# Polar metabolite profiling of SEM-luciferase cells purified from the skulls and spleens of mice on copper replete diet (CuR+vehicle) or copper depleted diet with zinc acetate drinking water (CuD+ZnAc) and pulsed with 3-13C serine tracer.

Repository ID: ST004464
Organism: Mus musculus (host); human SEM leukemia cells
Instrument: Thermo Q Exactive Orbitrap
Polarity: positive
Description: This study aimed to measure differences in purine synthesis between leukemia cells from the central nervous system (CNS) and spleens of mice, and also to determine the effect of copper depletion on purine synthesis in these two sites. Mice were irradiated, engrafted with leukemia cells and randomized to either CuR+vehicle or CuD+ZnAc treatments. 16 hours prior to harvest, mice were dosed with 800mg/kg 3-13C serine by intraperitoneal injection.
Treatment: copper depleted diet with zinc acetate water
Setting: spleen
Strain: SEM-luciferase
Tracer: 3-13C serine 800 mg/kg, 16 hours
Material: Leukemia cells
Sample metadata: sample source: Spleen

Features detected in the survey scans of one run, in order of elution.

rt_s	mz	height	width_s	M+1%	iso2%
143	125.107	1.7e5	10	-	-
144	135.101	4.5e5	22	-	-
144	210.011	2.0e5	10	-	-
144	112.095	1.8e5	17	-	-
145	366.056	5.7e5	18	-	-
145	212.147	5.5e5	20	-	-
145	156.138	4.5e5	36	-	-
145	217.101	3.7e5	20	-	-
145	117.138	2.0e5	27	-	-
146	227.172	3.5e5	22	-	-
146	152.106	2.1e5	44	-	-
146	237.191	2.0e5	53	-	-
146	714.912	1.9e5	7	-	-
148	190.097	4.2e5	15	-	-
148	158.096	3.2e5	39	-	-
148	152.070	2.7e5	41	-	-
148	244.148	2.5e5	30	-	-
148	413.371	2.4e5	50	-	-
148	761.961	2.4e5	16	-	-
148	270.948	2.3e5	18	-	-
148	299.150	2.1e5	75	-	-
148	156.101	2.1e5	59	-	-
148	152.047	2.0e5	15	-	-
148	356.151	1.9e5	29	-	-
148	240.191	1.9e5	23	-	-
148	254.205	1.9e5	13	-	-
148	358.278	1.8e5	8	-	-
148	258.199	1.5e5	16	-	-
149	514.898	5.4e5	21	-	-
149	308.941	4.8e5	32	-	-
149	124.075	3.5e5	15	-	-
149	142.122	3.4e5	41	-	-
149	246.237	2.3e5	20	-	-
149	560.294	2.0e5	9	-	-
149	442.339	2.0e5	36	-	-
149	188.175	1.8e5	21	-	-
149	254.102	1.6e5	20	-	-
149	145.169	1.5e5	14	-	-
150	159.148	2.1e5	36	-	-
150	144.138	2.0e5	8	-	-
150	172.096	2.0e5	24	-	-
150	253.122	1.9e5	24	-	-
150	371.143	1.9e5	9	-	-
150	831.541	1.9e5	7	-	-
150	793.526	1.9e5	14	-	-
150	464.344	1.8e5	9	-	-
150	300.205	1.7e5	22	-	-
150	367.075	1.5e5	10	-	-
150	537.157	1.5e5	15	-	-
151	188.127	3.4e5	24	-	-
151	304.200	2.5e5	26	-	-
151	530.872	2.2e5	17	-	-
151	309.975	1.9e5	23	-	-
151	747.538	1.8e5	7	-	-
151	372.219	1.8e5	21	-	-
151	791.506	1.7e5	13	-	-
151	272.178	1.5e5	9	-	-
151	591.369	1.5e5	6	-	-
152	130.086	4.4e5	18	-	-
152	89.059	3.4e5	15	-	-
152	324.913	2.6e5	23	-	-
152	133.085	2.5e5	18	-	-
152	675.643	2.4e5	35	-	-
152	489.332	1.6e5	14	-	-
152	719.508	1.4e5	7	-	-
153	233.181	2.5e5	20	-	-
153	98.096	1.9e5	16	-	-
153	214.142	1.5e5	16	-	-
154	173.077	4.1e5	13	-	-
156	443.279	3.0e5	29	-	-
156	186.148	2.5e5	37	-	-
156	355.965	2.3e5	14	-	-
156	298.174	1.7e5	15	-	-
156	520.828	1.7e5	9	-	-
156	348.048	1.6e5	9	-	-
156	517.088	1.5e5	9	-	-
156	157.133	1.5e5	12	-	-
156	186.112	1.4e5	15	-	-
157	429.264	2.6e5	24	-	-
157	254.205	1.9e5	13	-	-
157	298.085	1.8e5	7	-	-
157	181.158	1.8e5	24	-	-
157	228.227	1.6e5	10	-	-
157	243.201	1.5e5	10	-	-
157	256.148	1.5e5	13	-	-
158	184.072	1.5e5	6	-	-
159	208.152	4.8e5	22	-	-
159	100.075	2.8e5	32	-	-
159	218.078	1.9e5	10	-	-
159	202.107	1.9e5	14	-	-
159	277.190	1.5e5	12	-	-
160	504.857	5.8e5	16	-	-
160	831.410	1.9e5	13	-	-
160	284.188	1.6e5	9	-	-
161	395.377	3.7e5	25	-	-
161	182.164	3.3e5	170	-	-
161	452.432	1.8e5	10	-	-
161	445.152	1.6e5	8	-	-
163	456.891	4.6e5	25	-	-
163	533.353	2.7e5	74	-	-
